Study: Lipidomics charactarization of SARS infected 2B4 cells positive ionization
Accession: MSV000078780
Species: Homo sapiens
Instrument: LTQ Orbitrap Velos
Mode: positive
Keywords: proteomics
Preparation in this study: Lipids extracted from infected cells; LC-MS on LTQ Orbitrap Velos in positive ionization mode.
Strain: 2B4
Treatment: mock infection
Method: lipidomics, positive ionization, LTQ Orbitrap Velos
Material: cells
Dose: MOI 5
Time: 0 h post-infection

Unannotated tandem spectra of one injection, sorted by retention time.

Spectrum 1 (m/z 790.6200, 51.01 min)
m/z 184.0050 [999]  605.5779 [318]  185.0154 [240]  185.9950 [78]  649.5385 [74]  406.2562 [41]  747.5580 [18]  385.2954 [13]  731.6013 [12]  525.4285 [11]  506.4431 [10].

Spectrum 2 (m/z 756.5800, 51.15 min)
m/z 393.2880 [999]  392.2901 [655]  394.2812 [561]  364.2759 [391]  615.5811 [358]  738.6053 [325]  365.2587 [304]  363.2664 [172]  697.5052 [171]  184.0016 [123]  366.2258 [57]  391.2971 [34]  614.6312 [26]  395.2165 [18]  573.4940 [17]  613.6932 [16]  295.2382 [16]  739.4001 [13]  294.3490 [12].

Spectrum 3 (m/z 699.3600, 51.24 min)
m/z 682.1492 [999]  323.2961 [520]  325.3670 [349]  643.5095 [138]  342.1530 [110]  519.5027 [96]  307.3687 [94]  680.9576 [76]  305.3450 [75]  341.0706 [68]  340.2225 [60]  642.6429 [34]  370.2711 [33]  281.3145 [32]  552.5612 [27]  656.7849 [23]  364.3960 [22]  669.6863 [17]  537.4080 [17]  369.4468 [17]  165.0922 [16]  327.2533 [15]  625.4222 [15]  545.6765 [14]  682.8838 [14]  295.3259 [13]  475.4279 [13]  601.6823 [12].

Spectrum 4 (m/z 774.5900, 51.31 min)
m/z 184.0084 [999]  633.5623 [166]  731.5257 [165]  390.2515 [107]  184.9582 [92]  385.2357 [41]  756.4335 [21]  605.5618 [21]  186.0015 [18]  632.6006 [17]  589.5545 [11]  510.3733 [11]  651.6461 [11].

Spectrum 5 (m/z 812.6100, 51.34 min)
m/z 627.5355 [999]  183.9949 [938]  752.5267 [302]  753.5351 [167]  184.9692 [77]  628.5305 [61]  794.6823 [43]  629.5611 [36]  725.5062 [31]  751.5821 [25]  605.6106 [18]  207.9222 [17]  714.5973 [17]  793.6564 [17]  341.3195 [16]  524.2934 [15]  186.0060 [14]  613.5912 [13]  528.4131 [12]  671.5713 [10].

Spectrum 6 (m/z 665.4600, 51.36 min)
m/z 609.4192 [999]  608.4790 [220]  553.3704 [121]  552.3862 [54]  610.1332 [44]  607.5389 [11].

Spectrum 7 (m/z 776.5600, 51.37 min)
m/z 392.2795 [999]  385.2621 [361]  184.0144 [221]  733.5292 [165]  758.5787 [159]  390.2599 [127]  635.5707 [83]  591.5696 [76]  387.2595 [58]  577.5300 [52]  184.9990 [22]  294.2517 [19]  508.3051 [14]  391.4564 [13]  414.2717 [13]  653.5653 [12]  663.4763 [10].

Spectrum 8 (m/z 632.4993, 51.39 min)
m/z 503.2516 [999]  615.4823 [551]  577.4825 [303]  614.7692 [302]  559.4945 [297]  447.1869 [274]  341.2978 [109]  558.6402 [97]  342.2604 [92]  293.2730 [91]  613.8118 [79]  347.2856 [71]  265.1931 [70]  597.3501 [60]  576.6258 [56]  349.3746 [49]  501.9991 [41]  291.2281 [40]  264.1894 [40]  391.2714 [37]  294.3151 [36]  266.2169 [34]  557.5684 [34]  348.3619 [31]  321.3045 [27]  521.4664 [25]  267.2176 [23]  292.3611 [22].

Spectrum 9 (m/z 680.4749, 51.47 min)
m/z 624.4609 [999]  662.5148 [403]  663.5376 [233]  184.0873 [117]  311.3271 [100]  623.4914 [78]  500.5272 [67]  568.3663 [61]  185.0410 [55]  645.4960 [52]  625.6421 [47]  309.2807 [47]  661.6762 [39]  537.6062 [38]  669.3890 [35]  595.1172 [35]  538.5193 [34]  452.3831 [33]  370.4132 [32]  608.4731 [29]  671.9598 [29]  518.5832 [26]  583.6987 [25]  557.5227 [25]  620.4494 [24]  565.4293 [23]  369.4028 [22]  372.2393 [22].

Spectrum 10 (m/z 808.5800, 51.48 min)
m/z 184.0236 [999]  749.5377 [620]  628.6168 [111]  625.5126 [105]  667.6700 [89]  646.7274 [51]  748.5278 [40]  390.3812 [36]  750.5008 [33]  391.3097 [32]  790.6918 [31]  653.6559 [29]  639.5690 [27]  623.5485 [26]  790.0347 [25]  184.9879 [25]  418.2954 [20]  419.4043 [17]  392.2814 [16]  537.5607 [14]  630.7021 [14]  522.3170 [14]  791.5754 [14]  417.3022 [11]  496.3574 [11].

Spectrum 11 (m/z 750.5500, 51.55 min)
m/z 364.2473 [999]  390.2721 [652]  387.2852 [466]  392.2925 [344]  732.5447 [312]  361.2595 [170]  609.5389 [156]  359.2460 [96]  184.0127 [69]  707.5176 [60]  365.2520 [54]  266.2386 [27]  185.0355 [25]  607.6602 [21]  366.2360 [20]  510.3442 [17]  186.0914 [16]  626.6104 [15]  386.3087 [14]  733.2846 [13]  391.2514 [13]  608.6384 [11].

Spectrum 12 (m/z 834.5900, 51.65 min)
m/z 184.0123 [999]  649.5522 [260]  775.5629 [256]  747.5631 [141]  776.6189 [77]  774.5640 [75]  816.5499 [57]  184.8829 [54]  693.6458 [42]  650.6454 [33]  817.6133 [29]  563.5537 [27]  524.0807 [27]  651.5937 [26]  748.6124 [25]  506.4880 [22]  635.6726 [20]  679.5542 [19]  627.5587 [19]  791.6514 [19]  208.0286 [18]  577.6545 [16]  552.3834 [15]  550.3002 [14]  549.4829 [14]  535.4865 [13]  733.9172 [11]  652.6508 [11].
